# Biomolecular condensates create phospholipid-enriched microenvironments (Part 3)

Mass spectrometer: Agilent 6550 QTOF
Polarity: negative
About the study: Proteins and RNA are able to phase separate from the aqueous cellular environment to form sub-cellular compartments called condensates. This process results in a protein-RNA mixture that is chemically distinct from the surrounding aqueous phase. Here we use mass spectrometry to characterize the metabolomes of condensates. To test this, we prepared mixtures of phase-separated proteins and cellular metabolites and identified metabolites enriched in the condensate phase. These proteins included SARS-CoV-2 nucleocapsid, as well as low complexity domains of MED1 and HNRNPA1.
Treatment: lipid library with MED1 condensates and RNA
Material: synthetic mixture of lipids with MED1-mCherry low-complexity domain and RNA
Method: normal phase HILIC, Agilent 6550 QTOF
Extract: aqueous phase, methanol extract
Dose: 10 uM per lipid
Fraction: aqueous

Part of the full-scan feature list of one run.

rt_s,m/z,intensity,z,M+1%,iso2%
191,130.993,2.8e4,-,-,-
192,332.174,3.3e4,-,-,-
196,118.993,3.0e4,-,-,-
197,168.988,3.2e4,-,-,-
200,333.037,3.1e4,-,-,-
202,194.991,3.6e4,-,-,-
204,215.059,3.5e4,-,-,-
205,215.033,3.5e4,-,-,-
209,335.042,3.5e4,-,-,-
217,232.980,3.2e4,-,-,-
222,167.002,2.8e4,-,-,-
227,639.090,2.5e4,-,-,-
235,182.997,2.7e4,-,-,-
235,134.895,2.5e4,-,-,-
238,445.074,3.2e4,-,-,-
240,194.990,2.4e4,-,-,-
244,187.073,3.1e4,-,-,-
244,114.934,2.7e4,-,-,-
245,165.040,2.9e4,-,-,-
251,227.202,2.8e4,-,-,-
251,170.083,2.6e4,-,-,-
256,181.072,3.0e4,-,-,-
261,289.455,3.2e4,-,-,-
287,138.983,2.8e4,-,-,-
294,138.984,3.0e4,-,-,-
295,138.971,2.7e4,-,-,-
296,118.993,2.7e4,-,-,-
305,188.983,3.5e4,-,-,-
306,138.981,3.2e4,-,-,-
326,417.071,2.3e4,-,-,-
328,683.224,3.4e4,-,-,-
331,182.996,3.6e4,-,-,-
331,290.099,3.4e4,-,-,-
333,170.991,2.8e4,-,-,-
351,405.026,4.0e4,-,-,-
356,170.083,3.7e4,-,-,-
357,241.217,2.4e4,-,-,-
361,256.236,2.6e4,-,-,-
365,170.991,2.2e4,-,-,-
377,336.050,2.6e4,-,-,-
379,171.067,2.3e4,-,-,-
405,417.072,2.4e4,-,-,-
410,352.051,2.5e4,-,-,-
428,649.118,3.5e4,-,-,-
429,117.030,3.9e4,-,-,-
450,920.230,2.4e4,-,-,-
452,215.067,2.5e4,-,-,-
455,289.277,4.0e4,-,-,-
456,551.066,3.6e4,-,-,-
458,146.010,3.1e4,-,-,-
460,143.073,2.8e4,-,-,-
461,161.045,3.7e4,-,-,-
465,352.051,3.6e4,-,-,-
465,370.060,2.9e4,-,-,-
467,174.938,2.7e4,-,-,-
471,188.019,3.5e4,-,-,-
472,248.082,3.4e4,-,-,-
472,941.209,3.3e4,-,-,-
477,174.953,2.5e4,-,-,-
478,161.044,4.0e4,-,-,-
479,314.067,2.5e4,-,-,-
482,163.025,2.8e4,-,-,-
483,130.051,3.1e4,-,-,-
483,227.140,2.2e4,-,-,-
483,177.041,2.1e4,-,-,-
483,168.991,2.0e4,-,-,-
485,156.030,2.3e4,-,-,-
489,171.139,3.2e4,-,-,-
489,190.015,2.1e4,-,-,-
489,191.055,1.7e4,-,-,-
489,130.088,1.3e4,-,-,-
490,94.994,3.5e4,-,-,-
490,187.097,2.6e4,-,-,-
490,649.116,2.2e4,-,-,-
490,71.014,1.9e4,-,-,-
491,963.191,1.2e4,-,-,-
492,199.170,3.4e4,-,-,-
492,89.024,3.0e4,-,-,-
492,308.998,1.5e4,-,-,-
493,314.968,2.3e4,-,-,-
493,173.077,1.4e4,-,-,-
493,487.027,1.2e4,-,-,-
494,188.982,3.5e4,-,-,-
494,235.993,3.2e4,-,-,-
494,264.969,1.9e4,-,-,-
495,418.061,1.1e4,-,-,-
496,157.124,2.9e4,-,-,-
496,143.108,2.2e4,-,-,-
496,129.092,1.6e4,-,-,-
496,267.014,1.5e4,-,-,-
496,333.034,1.5e4,-,-,-
497,136.993,2.0e4,-,-,-
497,225.010,1.5e4,-,-,-
497,100.005,1.3e4,-,-,-
497,434.861,1.1e4,-,-,-
498,141.017,3.2e4,-,-,-
498,170.992,2.1e4,-,-,-
498,165.021,2.0e4,-,-,-
498,220.940,1.8e4,-,-,-
498,295.155,1.2e4,-,-,-
498,285.004,1.1e4,-,-,-
498,314.926,1.1e4,-,-,-
499,256.236,3.9e4,-,-,-
499,273.087,3.9e4,-,-,-
499,209.014,3.2e4,-,-,-
499,44.997,2.3e4,-,-,-
499,185.155,1.9e4,-,-,-
499,129.019,1.4e4,-,-,-
499,419.034,1.3e4,-,-,-
499,247.170,1.1e4,-,-,-
500,60.993,3.1e4,-,-,-
500,208.935,3.0e4,-,-,-
500,483.135,2.7e4,-,-,-
500,72.993,1.8e4,-,-,-
500,336.898,1.6e4,-,-,-
500,217.046,1.6e4,-,-,-
500,430.835,1.6e4,-,-,-
500,287.954,1.3e4,-,-,-
500,183.003,1.3e4,-,-,-
500,215.067,1.2e4,-,-,-
501,204.016,2.4e4,-,-,-
501,249.975,1.6e4,-,-,-
501,192.992,1.4e4,-,-,-
501,353.212,1.2e4,-,-,-
501,229.046,1.2e4,-,-,-
501,357.022,1.1e4,-,-,-
501,259.005,1.1e4,-,-,-
501,311.295,1.1e4,-,-,-
501,181.026,1.1e4,-,-,-
502,146.045,2.6e4,-,-,-
502,204.053,2.6e4,-,-,-
502,289.961,2.1e4,-,-,-
502,39.004,1.7e4,-,-,-
502,356.010,1.1e4,-,-,-
502,345.043,1.1e4,-,-,-
503,112.937,2.6e4,-,-,-
503,250.002,1.7e4,-,-,-
503,352.041,1.2e4,-,-,-
503,202.999,1.2e4,-,-,-
504,253.003,2.1e4,-,-,-
504,226.995,1.7e4,-,-,-
504,276.998,1.5e4,-,-,-
504,393.013,1.3e4,-,-,-
504,289.006,1.1e4,-,-,-
505,433.015,1.9e4,1,42,-
505,309.001,1.3e4,-,-,-
505,135.971,1.0e4,-,-,-
505,140.987,9.1e3,-,-,-
505,275.011,9.0e3,-,-,-
505,363.011,8.8e3,-,-,-
505,393.050,8.4e3,-,-,-
505,397.012,7.0e3,-,-,-
506,511.819,2.3e4,2,52,-
506,330.892,1.4e4,-,-,-
506,530.992,1.3e4,-,-,-
506,268.014,1.3e4,-,-,-
506,270.992,1.2e4,-,-,-
506,207.051,9.1e3,-,-,-
506,367.010,9.0e3,-,-,-
506,525.015,8.4e3,-,-,-
506,459.004,8.2e3,-,-,-
506,361.017,7.9e3,-,-,-
506,545.015,7.9e3,-,-,-
506,297.007,7.8e3,-,-,-
506,485.009,7.6e3,-,-,-
506,457.015,7.5e3,-,-,-
506,429.015,7.1e3,-,-,-
506,242.221,7.1e3,-,-,-
506,537.014,7.1e3,-,-,-
506,471.016,6.0e3,-,-,-
507,323.021,2.8e4,2,32,-
507,431.013,1.3e4,-,-,-
507,290.009,1.1e4,-,-,-
507,324.022,1.0e4,-,-,-
507,505.011,7.9e3,-,-,-
507,206.015,7.7e3,-,-,-
507,523.013,7.2e3,-,-,-
507,519.018,7.1e3,-,-,-
507,194.089,7.0e3,-,-,-
507,539.018,6.6e3,-,-,-
507,448.024,6.4e3,-,-,-
507,613.024,6.4e3,-,-,-
507,567.017,6.4e3,-,-,-
507,452.019,6.3e3,-,-,-
508,242.988,1.9e4,-,-,-
508,244.989,1.7e4,-,-,-
508,423.012,9.3e3,-,-,-
508,170.012,7.5e3,-,-,-
508,270.008,7.0e3,-,-,-
508,254.007,7.0e3,-,-,-
508,430.018,6.6e3,-,-,-
508,589.022,6.3e3,-,-,-
508,415.014,6.2e3,-,-,-
508,414.020,5.8e3,-,-,-
508,561.015,5.6e3,-,-,-
508,402.013,5.5e3,-,-,-
509,509.004,1.3e4,-,-,-
509,205.160,1.1e4,-,-,-
509,305.007,8.9e3,-,-,-
509,73.029,8.4e3,-,-,-
